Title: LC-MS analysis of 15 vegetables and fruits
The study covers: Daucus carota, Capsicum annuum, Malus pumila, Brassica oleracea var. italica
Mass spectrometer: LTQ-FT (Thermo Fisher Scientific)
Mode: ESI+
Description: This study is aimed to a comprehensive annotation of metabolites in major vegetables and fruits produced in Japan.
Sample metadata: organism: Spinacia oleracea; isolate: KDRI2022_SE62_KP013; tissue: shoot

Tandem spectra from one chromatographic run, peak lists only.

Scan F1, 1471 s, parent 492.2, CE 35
mz	Height %
165.0	16
182.1	100
330.1	5
392.7	5
474.2	9

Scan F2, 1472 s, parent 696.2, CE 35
mz	Height %
255.0	12
307.0	38
322.9	19
364.7	43
514.9	30
527.1	12
551.4	12
566.1	17
617.3	16
678.3	100

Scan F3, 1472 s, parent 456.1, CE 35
mz	Height %
226.2	22
244.2	10
275.0	100
337.1	11
341.2	77
356.5	12
412.1	14
420.0	12
438.2	26
439.3	10

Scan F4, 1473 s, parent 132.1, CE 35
mz	Height %
85.8	100

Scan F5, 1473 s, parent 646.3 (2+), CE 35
mz	Height %
210.9	23
255.0	57
286.7	15
307.0	94
322.7	41
346.7	22
364.2	15
364.8	100
465.0	29
628.3	74

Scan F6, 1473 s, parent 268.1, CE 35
mz	Height %
135.9	100

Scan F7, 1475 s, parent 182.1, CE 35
mz	Height %
136.0	26
164.9	100

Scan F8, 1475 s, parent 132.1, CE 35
mz	Height %
85.8	100

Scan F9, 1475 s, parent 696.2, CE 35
mz	Height %
255.0	28
306.9	38
364.9	60
514.9	72
545.9	36
568.4	32
637.8	20
660.0	22
678.2	100
686.5	17

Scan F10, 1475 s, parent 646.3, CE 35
mz	Height %
210.9	18
255.0	100
306.9	87
314.7	33
322.8	18
346.9	17
364.3	37
365.0	90
627.7	44
628.4	47

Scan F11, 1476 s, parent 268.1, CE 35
mz	Height %
135.9	100

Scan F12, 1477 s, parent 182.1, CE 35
mz	Height %
135.9	25
164.9	100

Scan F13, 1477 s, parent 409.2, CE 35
mz	Height %
259.9	34
277.9	100

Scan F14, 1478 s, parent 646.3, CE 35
mz	Height %
211.0	20
229.1	7
255.0	62
286.7	12
307.0	50
314.7	10
323.1	11
364.9	100
418.7	8
628.3	63

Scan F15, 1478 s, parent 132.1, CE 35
mz	Height %
85.9	100

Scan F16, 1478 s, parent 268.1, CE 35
mz	Height %
135.9	100

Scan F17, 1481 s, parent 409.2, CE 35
mz	Height %
259.9	31
277.9	100

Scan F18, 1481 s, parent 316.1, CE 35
mz	Height %
135.9	24
199.1	25
255.3	25
270.2	28
273.0	41
279.0	40
297.1	51
298.1	100
299.1	45
307.1	53

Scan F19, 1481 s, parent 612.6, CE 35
mz	Height %
355.1	100
369.2	10
466.3	18
468.2	12
481.1	25
483.3	16
484.1	64
550.0	47
593.9	66
595.1	57

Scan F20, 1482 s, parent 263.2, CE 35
mz	Height %
132.0	100
147.9	12
149.0	15
150.0	15
199.0	11
201.2	11
217.0	13
226.9	30
244.0	9
245.0	70

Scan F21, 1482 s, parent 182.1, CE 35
mz	Height %
135.9	26
164.9	100

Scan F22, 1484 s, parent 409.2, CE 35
mz	Height %
259.8	35
277.9	100

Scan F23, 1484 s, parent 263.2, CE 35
mz	Height %
132.0	100
148.0	7
150.0	8
201.1	5
217.0	7
227.0	12
235.0	7
245.0	31
246.1	6

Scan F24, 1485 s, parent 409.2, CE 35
mz	Height %
131.9	7
239.0	8
259.9	15
261.0	34
277.9	69
279.0	100
295.8	10
307.2	25
335.1	79
392.2	19

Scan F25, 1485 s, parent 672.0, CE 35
mz	Height %
350.3	46
491.1	25
499.3	29
508.7	26
540.1	51
543.3	57
606.2	28
653.3	95
654.4	100
662.9	24

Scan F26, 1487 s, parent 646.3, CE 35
mz	Height %
255.0	24
278.6	7
309.0	15
325.0	100
326.8	22
342.9	13
364.8	57
498.7	7
516.3	7
516.9	9

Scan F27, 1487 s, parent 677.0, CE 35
mz	Height %
448.2	83
540.6	50
544.1	54
546.0	87
548.2	90
572.4	87
627.6	39
645.4	47
658.3	46
659.7	100

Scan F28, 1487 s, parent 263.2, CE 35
mz	Height %
131.9	88
148.9	15
149.9	19
181.1	14
203.1	14
217.0	28
226.9	15
245.0	100
246.1	18
248.0	13

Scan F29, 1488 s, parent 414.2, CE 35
mz	Height %
132.0	100
282.8	7

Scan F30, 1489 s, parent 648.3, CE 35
mz	Height %
255.0	23
279.0	7
308.9	8
325.0	100
326.7	24
342.8	14
364.2	7
364.9	45
499.2	9
516.4	11
